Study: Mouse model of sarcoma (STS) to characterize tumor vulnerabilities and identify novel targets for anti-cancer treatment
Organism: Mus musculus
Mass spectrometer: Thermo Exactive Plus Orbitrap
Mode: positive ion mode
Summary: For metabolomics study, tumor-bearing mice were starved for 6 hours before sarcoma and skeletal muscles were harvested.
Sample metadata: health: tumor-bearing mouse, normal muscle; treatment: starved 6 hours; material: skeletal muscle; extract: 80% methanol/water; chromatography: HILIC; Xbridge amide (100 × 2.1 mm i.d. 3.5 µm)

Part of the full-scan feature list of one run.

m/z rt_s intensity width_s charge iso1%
344.228 127 1.7e5 20 - -
485.359 127 1.5e5 21 1 27
159.113 127 1.4e5 22 - -
116.071 127 7.5e4 36 - -
215.139 127 6.0e4 22 - -
253.165 127 5.6e4 22 - -
341.317 127 5.4e4 12 - -
236.150 127 4.4e4 23 - -
144.122 127 4.3e4 18 - -
152.983 127 4.1e4 20 - -
201.135 127 3.6e4 16 - -
176.071 127 3.6e4 20 - -
142.087 127 3.5e4 16 - -
294.862 127 3.3e4 18 - -
135.102 127 3.0e4 15 - -
141.102 127 2.5e4 15 - -
283.149 127 2.4e4 21 - -
170.118 127 2.2e4 17 - -
202.108 128 8.7e4 22 - -
132.102 128 8.3e4 37 - -
609.593 128 6.4e4 10 1 36
151.123 128 4.8e4 20 - -
90.055 128 4.0e4 35 - -
374.326 128 3.7e4 10 - -
182.030 128 3.6e4 20 - -
154.981 128 3.2e4 17 - -
89.060 128 3.0e4 22 - -
393.348 128 2.4e4 6 - -
133.968 128 2.4e4 7 - -
375.311 130 1.3e5 20 - -
190.054 130 8.6e4 24 - -
371.327 130 7.8e4 15 - -
360.291 130 7.5e4 10 - -
627.604 130 6.6e4 12 - -
242.100 130 5.7e4 16 - -
261.131 130 4.3e4 13 - -
184.097 130 3.9e4 11 - -
368.279 130 3.4e4 7 - -
154.045 130 3.3e4 20 - -
133.086 130 2.3e4 7 - -
123.050 131 2.9e4 18 - -
239.149 132 5.3e5 16 1 11
433.285 132 3.6e5 12 1 28
195.123 132 2.0e5 16 1 11
283.176 132 1.9e5 15 1 14
176.038 132 1.3e5 35 - -
256.176 132 9.7e4 13 - -
301.206 132 4.8e4 13 - -
653.620 132 4.6e4 7 - -
774.661 132 2.7e4 6 - -
655.636 133 4.7e5 10 1 43
373.379 133 3.2e5 14 1 23
243.183 133 3.1e5 24 2 32
227.176 133 1.7e5 12 1 11
82.079 133 1.1e5 14 - -
450.369 133 9.5e4 6 - -
173.129 133 8.3e4 13 - -
131.082 133 7.6e4 13 - -
311.295 133 7.2e4 14 - -
539.385 133 6.0e4 12 - -
677.617 133 5.7e4 9 1 50
689.655 133 5.1e4 7 - -
677.458 133 4.9e4 13 - -
560.401 133 4.5e4 16 - -
426.337 133 3.8e4 10 - -
82.330 133 2.7e4 10 - -
85.100 133 2.3e4 7 - -
415.390 133 2.2e4 10 - -
463.376 133 1.9e4 6 - -
124.053 135 1.1e5 9 - -
139.050 135 8.6e4 26 - -
151.097 135 4.1e4 31 - -
384.324 135 2.7e4 7 - -
470.432 136 3.6e4 14 - -
148.043 136 3.2e4 24 - -
284.309 136 3.1e4 10 - -
328.359 136 3.1e4 9 - -
151.006 136 2.2e4 11 - -
468.311 136 2.0e4 5 - -
121.040 137 9.5e4 20 - -
611.609 137 8.2e4 9 1 55
637.625 138 6.6e4 10 1 50
293.284 138 3.5e4 10 - -
435.167 138 3.0e4 5 - -
336.326 140 2.3e5 13 1 22
496.379 140 2.3e5 10 1 28
369.348 140 1.7e5 13 1 23
357.301 140 1.3e5 23 1 23
433.379 140 9.7e4 11 1 29
369.300 140 8.0e4 10 - -
451.390 140 7.2e4 13 - -
366.277 140 7.1e4 16 - -
593.599 140 6.0e4 7 - -
351.233 140 5.7e4 11 2 65
355.369 140 4.7e4 7 - -
332.293 140 4.3e4 11 - -
693.490 140 4.2e4 13 - -
619.614 140 3.2e4 7 - -
156.042 140 3.0e4 18 - -
376.313 140 3.0e4 14 - -
